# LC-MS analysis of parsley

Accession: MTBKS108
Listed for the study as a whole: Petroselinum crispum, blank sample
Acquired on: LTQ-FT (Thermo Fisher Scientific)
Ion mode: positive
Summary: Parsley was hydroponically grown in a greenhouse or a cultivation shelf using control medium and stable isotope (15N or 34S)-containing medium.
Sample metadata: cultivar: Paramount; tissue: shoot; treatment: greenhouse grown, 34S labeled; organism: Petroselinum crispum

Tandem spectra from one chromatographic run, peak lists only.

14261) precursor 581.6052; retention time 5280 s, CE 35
mz,intensity
270.279,21
287.283,83
288.133,48
312.323,19
313.204,39
341.296,33
342.264,100
392.366,22
393.363,23
409.902,12
411.127,71
423.403,10
440.412,22
465.082,41
482.505,13
483.252,23
535.697,11
563.500,39

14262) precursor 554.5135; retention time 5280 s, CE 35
mz,intensity
518.601,9
536.456,100

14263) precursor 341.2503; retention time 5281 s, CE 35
mz,intensity
121.032,3
134.971,3
181.041,5
247.252,5
299.238,4
305.189,4
323.319,100

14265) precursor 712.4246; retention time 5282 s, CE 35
mz,intensity
306.301,4
307.243,7
481.295,6
498.540,3
515.437,100
532.418,13
533.410,8
570.455,16
571.497,4
599.516,35
600.599,44
658.686,4
659.299,4
667.217,5
694.088,20
695.024,8

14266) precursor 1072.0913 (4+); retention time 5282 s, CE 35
mz,intensity
409.203,25
843.063,17
845.350,24
908.377,15
909.242,62
910.032,34
1170.224,19
1234.922,100
1235.714,78
1236.878,22
1248.804,14
1260.090,20
1293.001,99
1301.269,22
1301.974,13
1321.913,35
1364.923,16
1365.643,16

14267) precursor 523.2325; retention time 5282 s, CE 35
mz,intensity
184.018,100
185.045,8
504.349,48
505.444,26

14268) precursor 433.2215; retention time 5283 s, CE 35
mz,intensity
216.910,9
271.132,100
323.242,15
328.185,9
331.127,14
341.288,10
345.338,9
355.146,63
361.265,10
369.141,8
373.071,19
375.236,10
383.376,22
387.311,19
392.445,10
396.944,8
402.668,14
415.062,78

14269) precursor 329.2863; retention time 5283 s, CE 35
mz,intensity
137.160,3
174.852,3
187.116,3
249.173,4
251.049,9
252.981,24
255.167,8
259.137,5
283.228,6
293.145,5
297.255,4
311.196,100
312.330,5

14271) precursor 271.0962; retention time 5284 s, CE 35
mz,intensity
202.933,100

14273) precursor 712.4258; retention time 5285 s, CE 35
mz,intensity
283.128,12
515.324,100
532.841,12
570.438,5
571.560,7
599.467,24
600.635,29
676.668,3
694.002,5
694.641,6

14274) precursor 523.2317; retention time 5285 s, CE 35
mz,intensity
184.007,100
185.124,5
504.355,55
505.411,18

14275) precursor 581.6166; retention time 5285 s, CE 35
mz,intensity
269.175,16
270.238,18
287.049,45
288.167,60
312.364,18
313.248,24
340.763,16
342.322,100
393.248,14
411.319,57
440.250,24
465.177,16
483.197,36
519.491,14
521.332,12
538.250,13
563.164,56
564.083,25

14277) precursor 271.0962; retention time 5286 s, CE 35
mz,intensity
202.964,100

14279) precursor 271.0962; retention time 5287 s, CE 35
mz,intensity
202.975,50
203.991,100
254.162,4

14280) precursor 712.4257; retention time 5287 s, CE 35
mz,intensity
206.919,6
283.345,7
284.261,7
443.980,5
507.465,5
513.899,4
515.588,15
516.385,100
533.273,13
571.587,6
599.587,8
600.659,9
601.384,27
649.106,5
657.761,4
669.389,4
681.270,9
695.407,9

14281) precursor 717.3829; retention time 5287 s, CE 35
mz,intensity
249.145,5
467.293,23
491.294,100

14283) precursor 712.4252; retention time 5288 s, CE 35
mz,intensity
284.135,11
307.173,10
308.288,9
315.280,9
325.387,6
374.969,7
515.452,25
516.299,100
533.583,26
551.330,5
579.513,7
600.792,6
601.614,26
625.654,8
669.697,6
679.098,5
681.260,9
695.601,9

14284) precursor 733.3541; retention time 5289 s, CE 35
mz,intensity
280.328,21
298.349,30
460.456,22
483.349,20
491.419,11
507.200,31
518.596,9
519.283,30
570.520,100
571.514,16
599.517,30
612.458,9
621.375,11
641.690,10
673.535,21
697.361,11
714.439,33
715.528,11

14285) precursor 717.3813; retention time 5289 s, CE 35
mz,intensity
249.152,4
467.246,28
491.299,100

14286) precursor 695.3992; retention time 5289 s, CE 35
mz,intensity
300.271,21
341.109,18
382.300,17
427.179,42
480.974,18
521.433,81
523.365,32
531.443,23
533.431,23
557.460,34
563.210,18
635.618,28
647.236,20
649.118,18
657.144,20
658.398,23
669.421,17
677.252,100

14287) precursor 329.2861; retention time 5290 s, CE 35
mz,intensity
142.989,4
175.050,7
187.234,5
215.125,4
249.284,4
250.818,16
252.795,18
255.213,8
265.303,5
271.209,3
283.273,5
287.155,5
297.169,10
311.256,100

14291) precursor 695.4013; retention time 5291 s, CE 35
mz,intensity
353.280,20
395.224,23
447.231,17
487.045,25
493.519,19
515.659,19
521.382,83
579.307,23
597.415,43
607.241,34
619.679,15
621.410,27
635.319,25
639.771,20
649.228,20
651.327,21
659.599,26
677.512,100

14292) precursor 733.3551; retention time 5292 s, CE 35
mz,intensity
280.352,53
298.281,81
443.499,16
460.261,40
461.537,16
483.064,17
491.467,13
507.307,57
519.359,23
552.353,17
553.593,13
570.404,100
571.315,23
599.270,20
621.659,15
696.675,23
714.542,63
715.683,20

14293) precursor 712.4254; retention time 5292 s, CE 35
mz,intensity
284.253,11
412.967,12
499.664,9
500.347,11
505.314,19
515.881,38
517.364,100
529.224,10
572.405,23
600.260,9
612.630,13
627.913,10
640.281,18
668.079,12
668.913,14
696.050,15
696.868,33
697.587,31

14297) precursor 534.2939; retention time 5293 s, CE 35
mz,intensity
164.981,17
177.134,6
207.048,12
208.965,27
221.001,10
234.882,9
237.239,39
253.024,7
265.121,10
280.970,20
296.818,17
309.057,7
325.002,8
424.917,14
426.865,100
498.748,8
515.376,6
516.451,23

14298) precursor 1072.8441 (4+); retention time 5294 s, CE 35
mz,intensity
409.299,21
844.102,10
845.268,11
908.762,46
909.465,26
910.227,29
1055.216,16
1074.407,11
1108.148,12
1226.629,13
1235.005,100
1235.796,33
1259.966,12
1293.487,44
1301.075,9
1322.374,16
1735.394,9
1818.125,11

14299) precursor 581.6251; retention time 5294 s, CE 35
mz,intensity
269.259,18
287.198,17
288.151,24
355.142,21
393.353,16
395.296,25
410.175,41
411.204,46
419.317,20
439.973,39
449.173,30
493.395,18
507.360,19
521.579,20
523.441,21
563.434,100
564.147,26
565.146,17

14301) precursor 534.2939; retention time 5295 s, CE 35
mz,intensity
164.940,23
176.960,9
208.880,38
220.868,13
237.106,61
250.950,6
252.941,10
265.033,13
280.937,29
308.995,18
324.798,12
368.870,10
424.460,7
425.081,17
426.800,100
499.022,8
515.753,6
516.431,12

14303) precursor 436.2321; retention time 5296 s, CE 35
mz,intensity
136.905,5
163.007,5
169.015,6
271.805,6
279.068,5
290.206,6
319.215,5
356.172,5
360.311,6
372.303,5
377.320,11
394.369,8
400.684,19
401.357,39
417.339,16
418.265,67
419.069,100
427.266,6

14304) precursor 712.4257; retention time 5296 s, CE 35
mz,intensity
265.094,16
294.270,11
407.323,11
491.353,11
499.467,27
512.538,9
515.884,41
517.443,100
534.130,11
535.174,16
580.392,13
584.376,20
602.722,17
640.490,10
652.359,18
657.980,11
679.098,35
696.838,47

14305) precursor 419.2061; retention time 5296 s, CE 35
mz,intensity
147.172,18
151.077,51
156.140,15
169.134,28
225.078,14
231.132,65
253.148,14
255.174,23
302.856,18
317.222,43
343.392,15
345.001,32
358.776,25
361.131,51
375.285,13
376.905,15
378.237,13
400.761,100

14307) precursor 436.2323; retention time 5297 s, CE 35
mz,intensity
168.941,3
211.955,5
237.120,3
341.020,4
362.291,7
377.274,5
391.092,5
394.978,11
401.233,14
405.151,3
417.334,5
417.955,3
418.794,100

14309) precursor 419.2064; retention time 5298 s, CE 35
mz,intensity
151.074,40
153.019,10
168.971,20
213.144,10
229.008,23
231.129,55
255.053,26
275.090,9
297.281,10
301.319,12
319.190,10
331.382,10
341.106,10
361.235,13
375.376,13
383.353,11
387.226,13
401.333,100

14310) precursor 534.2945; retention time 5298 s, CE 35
mz,intensity
164.937,20
166.065,12
177.067,11
209.105,17
209.979,12
220.857,11
237.162,38
238.117,42
265.985,11
280.840,14
281.976,27
308.828,13
309.990,20
424.903,14
425.884,29
427.038,55
427.908,100
517.231,50

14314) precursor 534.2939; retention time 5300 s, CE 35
mz,intensity
165.033,33
208.194,18
208.873,18
209.930,22
221.973,16
237.123,37
238.085,62
265.917,19
281.047,18
282.078,26
297.673,19
385.098,16
425.220,17
426.117,29
427.010,48
428.017,100
499.701,15
517.401,28

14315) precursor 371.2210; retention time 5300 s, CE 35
mz,intensity
133.120,12
147.095,5
148.930,5
165.126,7
175.165,6
189.217,6
205.084,5
221.167,5
237.283,7
243.287,5
269.212,5
270.962,15
273.101,26
299.324,6
335.279,14
352.304,6
353.385,100
355.227,9

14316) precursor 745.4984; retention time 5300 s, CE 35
mz,intensity
311.089,5
339.277,5
453.282,100
454.356,13
507.314,4
533.308,89
534.259,18
573.208,4
583.612,7
584.393,5
613.487,5
614.772,5
658.515,4
715.418,4
717.427,3
727.541,8

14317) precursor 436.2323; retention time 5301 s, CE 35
mz,intensity
220.961,8
261.992,8
265.228,12
307.297,7
308.991,8
323.399,14
345.182,9
349.224,9
352.302,19
377.372,17
379.444,15
391.329,16
393.211,11
401.961,19
405.250,12
417.697,7
419.157,100
420.055,66

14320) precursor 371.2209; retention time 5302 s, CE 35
mz,intensity
132.902,13
147.004,9
149.110,11
165.062,11
208.848,6
247.287,6
255.145,39
269.063,7
271.333,9
273.004,36
297.198,10
325.153,15
327.107,10
329.273,12
335.145,8
341.148,6
353.341,100
354.853,35

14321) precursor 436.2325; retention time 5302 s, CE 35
mz,intensity
267.105,4
279.228,3
335.137,3
343.115,6
352.950,5
375.040,7
377.446,15
382.363,4
391.114,4
393.297,5
401.401,15
402.179,4
405.200,5
409.119,6
415.768,3
418.410,21
419.374,100
420.135,23

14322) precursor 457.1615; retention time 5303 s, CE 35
mz,intensity
177.012,17
187.122,19
195.040,26
203.151,19
215.099,17
267.253,23
287.236,44
311.286,28
317.381,29
329.365,17
333.073,17
367.318,23
370.788,16
411.483,25
429.265,23
438.478,48
439.419,100
442.736,16

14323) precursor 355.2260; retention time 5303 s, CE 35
mz,intensity
149.126,17
151.013,16
191.161,10
254.879,6
257.238,37
267.141,20
295.210,7
296.236,10
297.189,8
299.249,10
313.339,61
314.379,35
327.313,19
331.030,13
331.997,19
336.127,9
337.262,100
339.237,6

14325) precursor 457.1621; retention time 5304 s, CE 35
mz,intensity
205.158,30
209.159,17
215.242,20
217.255,17
227.251,19
240.997,28
269.224,29
313.133,18
322.149,36
325.270,54
363.027,36
383.849,27
389.159,19
393.092,30
397.467,16
429.234,42
438.736,32
439.424,100

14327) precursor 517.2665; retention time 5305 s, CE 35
mz,intensity
209.059,14
209.961,24
213.040,11
215.090,15
217.980,15
237.011,14
253.154,15
271.100,30
310.369,11
314.898,11
387.352,11
432.267,11
439.779,13
455.226,13
457.409,30
473.115,37
481.220,18
499.406,100

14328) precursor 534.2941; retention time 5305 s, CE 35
mz,intensity
166.000,14
167.084,18
209.126,35
210.170,23
211.086,44
220.985,14
223.068,13
237.004,16
238.094,30
239.149,74
255.185,16
283.018,41
296.848,16
384.881,15
426.937,63
427.977,49
428.925,100
518.363,32

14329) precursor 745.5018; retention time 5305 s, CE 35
mz,intensity
315.345,8
453.258,96
454.196,4
491.588,4
533.387,100
534.493,28
557.242,3
581.547,4
583.404,8
612.498,4
632.875,3
704.425,7
727.375,17

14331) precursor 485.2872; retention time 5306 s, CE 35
mz,intensity
180.874,19
193.041,17
212.919,23
217.068,18
223.061,18
305.064,17
315.243,23
325.272,27
328.986,23
339.190,23
370.061,18
386.948,41
425.355,38
439.457,31
449.327,48
453.303,17
458.123,17
467.397,100

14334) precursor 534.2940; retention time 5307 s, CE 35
mz,intensity
166.995,13
209.062,14
211.017,15
220.989,7
237.089,16
238.081,12
239.088,46
265.233,8
266.943,13
283.036,20
310.956,8
326.808,20
426.260,23
427.052,32
428.076,16
428.984,100
517.701,9
518.445,25

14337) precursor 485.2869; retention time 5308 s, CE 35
mz,intensity
151.157,20
276.791,29
295.215,16
299.088,27
353.271,31
355.363,17
369.331,43
371.200,16
374.459,22
383.027,23
395.284,19
397.188,30
411.174,42
425.151,20
430.255,17
437.365,18
453.553,24
467.349,100

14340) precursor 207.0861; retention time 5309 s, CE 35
mz,intensity
68.985,7
82.956,7
88.914,20
109.052,6
110.932,11
128.872,32
132.953,52
145.036,30
147.026,24
151.032,86
161.029,6
163.088,5
175.135,6
176.035,49
177.116,11
179.103,9
189.000,100
192.122,8

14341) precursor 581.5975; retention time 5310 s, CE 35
mz,intensity
271.043,14
287.276,25
326.878,12
357.401,11
417.262,15
423.443,9
434.228,11
438.414,10
465.329,11
467.574,11
493.200,17
506.888,9
517.532,11
521.219,43
523.330,19
545.205,9
563.195,100
564.365,44

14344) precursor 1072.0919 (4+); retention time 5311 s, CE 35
mz,intensity
409.274,25
843.464,17
845.242,16
899.831,13
908.683,42
909.366,60
943.232,12
1234.942,100
1235.915,20
1249.294,14
1259.708,31
1292.102,14
1292.943,94
1299.899,14
1300.657,12
1321.716,18
1364.682,26
1961.620,12

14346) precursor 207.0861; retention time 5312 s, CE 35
mz,intensity
83.008,4
89.031,20
110.960,10
128.944,34
133.121,46
145.094,28
146.971,26
151.019,99
161.069,5
163.051,4
166.036,4
171.065,3
175.092,4
176.082,56
177.076,12
179.191,12
188.991,100
191.973,11

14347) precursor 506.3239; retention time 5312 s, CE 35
mz,intensity
273.251,4
365.326,92
444.268,3
470.722,4
488.192,100

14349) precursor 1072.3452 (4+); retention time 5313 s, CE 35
mz,intensity
410.324,8
508.424,16
779.193,6
844.919,10
894.568,8
908.669,45
909.484,19
911.463,14
1169.749,9
1172.591,7
1235.064,79
1235.909,16
1259.242,26
1260.026,11
1292.760,100
1300.726,16
1364.871,8
1547.537,11

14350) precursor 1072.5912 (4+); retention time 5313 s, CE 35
mz,intensity
409.205,10
778.677,12
779.508,9
842.943,9
845.332,14
908.656,100
909.528,65
1007.149,12
1210.501,13
1234.694,61
1235.452,53
1242.953,8
1258.423,8
1259.797,13
1283.832,7
1292.760,45
1293.388,8
1299.973,9

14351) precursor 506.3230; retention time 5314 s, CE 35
mz,intensity
291.244,8
365.380,88
445.148,7
488.210,100

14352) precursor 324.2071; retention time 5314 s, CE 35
mz,intensity
268.192,100

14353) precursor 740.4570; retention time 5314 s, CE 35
mz,intensity
484.349,42
491.341,45
519.476,36
553.718,31
560.390,23
578.471,25
598.891,26
599.543,68
613.136,46
627.370,27
673.237,33
677.329,23
695.349,44
704.791,100
705.556,35
721.390,45
722.501,78
723.440,92

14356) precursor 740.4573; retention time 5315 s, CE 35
mz,intensity
251.220,45
307.138,33
391.706,43
425.229,26
457.192,36
515.189,47
582.329,34
591.612,24
624.159,42
677.595,38
681.452,28
687.064,100
694.739,75
704.893,64
721.104,32
722.993,91
723.870,28
726.763,45

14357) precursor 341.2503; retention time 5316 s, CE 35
mz,intensity
121.037,4
135.118,4
247.271,7
299.240,5
323.215,100

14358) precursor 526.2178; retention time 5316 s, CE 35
mz,intensity
180.122,31
212.835,36
225.835,58
295.039,32
296.186,31
321.394,29
344.039,35
383.359,31
410.177,26
445.234,76
449.430,39
459.278,44
465.987,31
467.703,29
484.744,48
498.538,31
507.893,100
509.292,47

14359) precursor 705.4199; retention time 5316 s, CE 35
mz,intensity
243.033,7
373.047,5
403.412,8
455.337,22
477.089,7
491.385,100
505.484,7
507.581,8
519.192,7
528.235,10
594.228,6
617.525,5
645.390,6
647.515,7
669.082,5
677.657,7
686.988,16
687.588,16

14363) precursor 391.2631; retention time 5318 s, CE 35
mz,intensity
148.951,78
157.066,7
167.026,16
173.049,10
197.120,10
209.250,9
223.167,11
233.222,17
235.114,8
249.213,11
278.979,30
291.189,13
311.309,7
317.350,12
335.171,30
345.326,7
363.020,11
373.201,100

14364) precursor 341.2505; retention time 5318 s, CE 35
mz,intensity
181.168,4
247.203,6
299.070,4
305.263,4
323.259,100

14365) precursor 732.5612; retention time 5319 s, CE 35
mz,intensity
263.020,3
280.250,21
298.325,73
453.294,3
460.338,20
517.511,6
519.557,8
552.571,7
570.390,100
591.407,4
639.423,4
640.562,11
648.549,4
672.687,4
714.517,48

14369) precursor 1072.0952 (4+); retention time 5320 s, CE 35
mz,intensity
409.316,44
508.288,21
722.346,23
844.460,38
853.050,18
908.605,81
920.721,19
965.618,23
1168.023,31
1234.481,31
1235.292,75
1237.481,18
1259.339,36
1292.352,85
1293.098,100
1296.163,19
1315.236,19
1321.618,43

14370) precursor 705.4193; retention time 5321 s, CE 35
mz,intensity
352.786,5
385.086,8
419.090,5
455.376,36
491.372,100
515.212,7
517.350,6
524.020,5
530.772,9
543.548,6
563.662,10
629.304,6
647.237,16
659.385,17
663.449,7
686.943,23
687.651,30
696.708,8

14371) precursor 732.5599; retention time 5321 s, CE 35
mz,intensity
262.233,7
280.194,39
298.183,64
424.308,16
442.435,8
460.434,27
483.774,5
491.516,6
519.380,13
552.836,18
570.388,100
599.582,5
612.394,7
640.709,8
658.156,10
696.355,13
697.904,6
714.440,46

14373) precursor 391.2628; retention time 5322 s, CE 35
mz,intensity
148.977,84
157.128,11
166.910,12
183.007,12
209.111,15
211.236,13
235.231,13
263.240,23
279.010,39
281.238,11
282.184,11
291.056,12
307.371,11
313.353,11
335.287,41
355.321,13
363.269,15
373.324,100

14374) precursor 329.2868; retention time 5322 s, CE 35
mz,intensity
171.037,4
181.007,3
185.072,3
196.944,3
250.945,13
252.885,19
255.247,3
265.132,4
271.012,3
283.093,10
297.298,3
311.129,100
311.998,4

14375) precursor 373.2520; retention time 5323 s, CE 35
mz,intensity
121.050,12
173.033,22
195.211,15
198.939,11
221.194,14
251.214,14
277.279,29
279.263,18
289.132,11
293.137,23
299.216,11
303.211,24
306.281,12
337.259,26
345.311,13
354.359,39
355.260,100
356.117,15

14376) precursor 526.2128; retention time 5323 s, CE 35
mz,intensity
296.072,18
305.999,22
394.408,38
409.443,18
411.425,21
415.509,19
437.499,44
444.039,27
451.175,37
454.030,17
462.706,21
465.425,19
479.841,18
489.754,32
498.213,23
501.808,30
507.296,34
509.030,100

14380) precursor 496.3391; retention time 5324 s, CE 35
mz,intensity
184.046,33
478.391,100
